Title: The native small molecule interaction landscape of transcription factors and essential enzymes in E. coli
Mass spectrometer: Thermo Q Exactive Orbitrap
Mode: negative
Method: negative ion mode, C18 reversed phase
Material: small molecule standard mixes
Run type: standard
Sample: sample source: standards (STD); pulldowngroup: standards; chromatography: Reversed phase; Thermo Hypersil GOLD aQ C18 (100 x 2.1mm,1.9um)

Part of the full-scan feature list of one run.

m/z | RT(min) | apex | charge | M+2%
215.975 | 1.24 | 2.6e4 | - | -
272.939 | 1.24 | 1.9e4 | - | -
367.909 | 1.24 | 1.8e4 | - | -
444.825 | 1.24 | 1.7e4 | - | -
346.856 | 1.24 | 1.7e4 | - | -
165.018 | 1.24 | 1.5e4 | - | -
328.925 | 1.24 | 1.5e4 | - | -
320.889 | 1.24 | 1.1e4 | - | -
213.149 | 1.24 | 1.1e4 | - | -
372.039 | 1.24 | 9.6e3 | - | -
201.022 | 1.24 | 9.5e3 | - | -
246.940 | 1.24 | 9.2e3 | - | -
256.930 | 1.24 | 8.9e3 | - | -
164.938 | 1.26 | 7.8e4 | - | -
178.954 | 1.26 | 4.2e4 | - | -
210.924 | 1.26 | 2.8e4 | - | -
360.836 | 1.26 | 1.2e4 | - | -
358.841 | 1.28 | 2.6e4 | - | -
391.031 | 1.30 | 2.1e4 | - | -
351.018 | 1.30 | 1.8e4 | - | -
419.026 | 1.30 | 1.8e4 | - | -
155.946 | 1.30 | 1.6e4 | - | -
360.873 | 1.30 | 1.5e4 | - | -
159.065 | 1.30 | 1.4e4 | - | -
365.033 | 1.30 | 1.1e4 | - | -
288.883 | 1.30 | 1.0e4 | - | -
458.873 | 1.30 | 7.1e3 | - | -
305.045 | 1.32 | 1.1e5 | 1 | -
277.050 | 1.32 | 1.1e5 | - | -
150.055 | 1.32 | 7.1e4 | - | -
351.051 | 1.32 | 6.8e4 | 1 | -
289.068 | 1.32 | 5.5e4 | 1 | 32
228.915 | 1.32 | 3.1e4 | - | -
335.073 | 1.32 | 2.5e4 | - | -
335.041 | 1.32 | 2.4e4 | - | -
379.013 | 1.32 | 2.4e4 | - | -
261.073 | 1.32 | 2.3e4 | - | -
407.008 | 1.32 | 2.2e4 | - | -
363.036 | 1.32 | 2.2e4 | - | -
302.883 | 1.32 | 2.2e4 | - | -
243.033 | 1.32 | 1.9e4 | - | -
435.003 | 1.32 | 1.9e4 | - | -
355.028 | 1.32 | 1.9e4 | - | -
418.808 | 1.32 | 1.7e4 | - | -
151.058 | 1.32 | 1.5e4 | - | -
454.810 | 1.32 | 1.2e4 | - | -
166.934 | 1.32 | 1.2e4 | - | -
438.798 | 1.32 | 1.1e4 | - | -
362.921 | 1.32 | 1.0e4 | - | -
472.820 | 1.32 | 9.9e3 | - | -
224.906 | 1.33 | 6.1e4 | - | -
190.918 | 1.33 | 1.9e4 | - | -
304.880 | 1.33 | 1.5e4 | - | -
420.803 | 1.33 | 1.2e4 | - | -
380.810 | 1.33 | 1.2e4 | - | -
388.832 | 1.33 | 9.4e3 | - | -
478.793 | 1.33 | 9.0e3 | - | -
260.922 | 1.33 | 7.8e3 | - | -
496.787 | 1.35 | 1.4e4 | - | -
197.027 | 1.35 | 1.2e4 | - | -
402.884 | 1.35 | 1.2e4 | - | -
277.899 | 1.35 | 1.1e4 | - | -
241.933 | 1.35 | 1.0e4 | - | -
268.897 | 1.37 | 1.3e4 | - | -
466.794 | 1.37 | 1.2e4 | - | -
370.891 | 1.37 | 9.2e3 | - | -
422.820 | 1.37 | 8.9e3 | - | -
209.027 | 1.37 | 8.5e3 | - | -
269.884 | 1.39 | 8.7e3 | - | -
271.065 | 1.41 | 2.4e4 | - | -
462.816 | 1.41 | 1.1e4 | - | -
208.949 | 1.41 | 9.3e3 | - | -
390.865 | 1.41 | 9.3e3 | - | -
238.907 | 1.43 | 1.3e4 | - | -
294.930 | 1.43 | 1.1e4 | - | -
468.791 | 1.43 | 8.5e3 | - | -
188.970 | 1.45 | 1.1e4 | - | -
540.759 | 1.45 | 9.8e3 | - | -
215.023 | 1.45 | 8.0e3 | - | -
176.951 | 1.46 | 9.3e3 | - | -
337.018 | 1.48 | 9.6e4 | - | -
462.998 | 1.48 | 2.7e4 | - | -
450.998 | 1.48 | 1.9e4 | - | -
474.984 | 1.48 | 1.8e4 | - | -
466.975 | 1.48 | 1.1e4 | - | -
181.050 | 1.48 | 9.9e3 | - | -
388.998 | 1.50 | 9.2e4 | 1 | 12
361.003 | 1.50 | 7.6e4 | 1 | -
273.056 | 1.50 | 7.0e4 | - | -
345.026 | 1.50 | 6.9e4 | 1 | 40
416.993 | 1.50 | 6.9e4 | 1 | 26
373.021 | 1.50 | 6.7e4 | 1 | 28
317.031 | 1.50 | 6.6e4 | - | -
367.045 | 1.50 | 6.5e4 | 1 | -
243.062 | 1.50 | 6.1e4 | - | -
333.008 | 1.50 | 6.0e4 | - | -
271.058 | 1.50 | 6.0e4 | - | -
289.068 | 1.50 | 5.2e4 | - | -
401.015 | 1.50 | 5.0e4 | - | -
339.051 | 1.50 | 5.0e4 | - | -
445.119 | 1.50 | 4.5e4 | - | -
321.040 | 1.50 | 3.5e4 | - | -
447.021 | 1.50 | 2.7e4 | - | -
225.064 | 1.50 | 2.6e4 | - | -
277.006 | 1.50 | 2.5e4 | - | -
446.989 | 1.50 | 2.2e4 | - | -
420.969 | 1.50 | 2.0e4 | - | -
204.080 | 1.50 | 2.0e4 | - | -
395.008 | 1.50 | 1.9e4 | - | -
159.092 | 1.50 | 1.7e4 | - | -
383.023 | 1.50 | 1.6e4 | - | -
392.974 | 1.50 | 1.5e4 | - | -
502.979 | 1.50 | 1.4e4 | - | -
271.071 | 1.50 | 1.3e4 | - | -
291.065 | 1.50 | 1.1e4 | - | -
152.996 | 1.52 | 5.2e4 | - | -
266.090 | 1.52 | 1.2e4 | - | -
412.870 | 1.52 | 8.6e3 | - | -
241.083 | 1.56 | 9.3e3 | - | -
285.889 | 1.57 | 1.0e4 | - | -
526.796 | 1.57 | 1.0e4 | - | -
269.894 | 1.57 | 7.8e3 | - | -
446.803 | 1.59 | 1.3e4 | - | -
337.907 | 1.59 | 9.5e3 | - | -
276.884 | 1.59 | 9.1e3 | - | -
182.905 | 1.59 | 7.8e3 | - | -
222.930 | 1.61 | 4.1e4 | - | -
330.879 | 1.63 | 1.7e4 | - | -
283.065 | 1.63 | 9.5e3 | - | -
240.917 | 1.63 | 7.4e3 | - | -
407.862 | 1.63 | 6.8e3 | - | -
193.951 | 1.65 | 9.9e3 | - | -
294.931 | 1.67 | 1.0e4 | - | -
226.902 | 1.69 | 1.3e4 | - | -
282.897 | 1.69 | 1.1e4 | - | -
197.942 | 1.70 | 1.8e4 | - | -
288.917 | 1.70 | 1.3e4 | - | -
462.816 | 1.70 | 1.2e4 | - | -
404.827 | 1.70 | 1.1e4 | - | -
162.967 | 1.70 | 9.8e3 | - | -
260.923 | 1.70 | 8.6e3 | - | -
257.910 | 1.70 | 7.9e3 | - | -
212.937 | 1.72 | 2.7e4 | - | -
476.797 | 1.72 | 1.7e4 | - | -
410.839 | 1.72 | 1.4e4 | - | -
418.808 | 1.72 | 1.3e4 | - | -
285.080 | 1.74 | 9.9e4 | - | -
386.835 | 1.74 | 2.9e4 | - | -
224.927 | 1.74 | 1.5e4 | - | -
237.008 | 1.74 | 1.4e4 | - | -
344.859 | 1.74 | 1.1e4 | - | -
380.811 | 1.74 | 1.0e4 | - | -
372.890 | 1.74 | 1.0e4 | - | -
272.939 | 1.74 | 9.5e3 | - | -
200.936 | 1.74 | 8.0e3 | - | -
352.936 | 1.74 | 7.4e3 | - | -
342.863 | 1.76 | 2.0e4 | - | -
265.003 | 1.76 | 2.0e4 | - | -
457.162 | 1.76 | 1.4e4 | - | -
426.816 | 1.76 | 1.3e4 | - | -
402.850 | 1.76 | 1.2e4 | - | -
330.898 | 1.76 | 1.1e4 | - | -
468.792 | 1.76 | 1.1e4 | - | -
412.815 | 1.76 | 1.0e4 | - | -
384.875 | 1.76 | 9.4e3 | - | -
249.025 | 1.76 | 8.8e3 | - | -
307.130 | 1.78 | 2.0e4 | - | -
185.081 | 1.78 | 1.0e4 | - | -
342.917 | 1.78 | 8.9e3 | - | -
480.862 | 1.78 | 8.5e3 | - | -
550.834 | 1.78 | 8.0e3 | - | -
473.854 | 1.78 | 7.3e3 | - | -
388.904 | 1.78 | 7.3e3 | - | -
466.828 | 1.80 | 1.1e4 | - | -
186.914 | 1.80 | 9.3e3 | - | -
263.911 | 1.80 | 7.9e3 | - | -
358.874 | 1.81 | 1.3e4 | - | -
456.811 | 1.81 | 1.0e4 | - | -
580.774 | 1.81 | 1.0e4 | - | -
566.758 | 1.81 | 1.0e4 | - | -
199.133 | 1.81 | 9.5e3 | - | -
275.960 | 1.81 | 9.4e3 | - | -
427.848 | 1.81 | 9.1e3 | - | -
228.033 | 1.83 | 7.7e4 | - | -
286.084 | 1.83 | 1.3e4 | - | -
518.843 | 1.83 | 8.8e3 | - | -
394.054 | 1.85 | 7.9e4 | 1 | -
312.082 | 1.85 | 2.7e4 | - | -
196.007 | 1.85 | 1.8e4 | - | -
208.949 | 1.85 | 9.4e3 | - | -
434.838 | 1.85 | 8.9e3 | - | -
400.868 | 1.85 | 8.8e3 | - | -
250.925 | 1.87 | 5.0e4 | - | -
162.019 | 1.87 | 1.2e4 | - | -
416.831 | 1.87 | 1.2e4 | - | -
222.917 | 1.87 | 1.1e4 | - | -
452.814 | 1.87 | 1.0e4 | - | -
322.873 | 1.87 | 1.0e4 | - | -
166.923 | 1.87 | 1.0e4 | - | -
392.828 | 1.87 | 9.3e3 | - | -
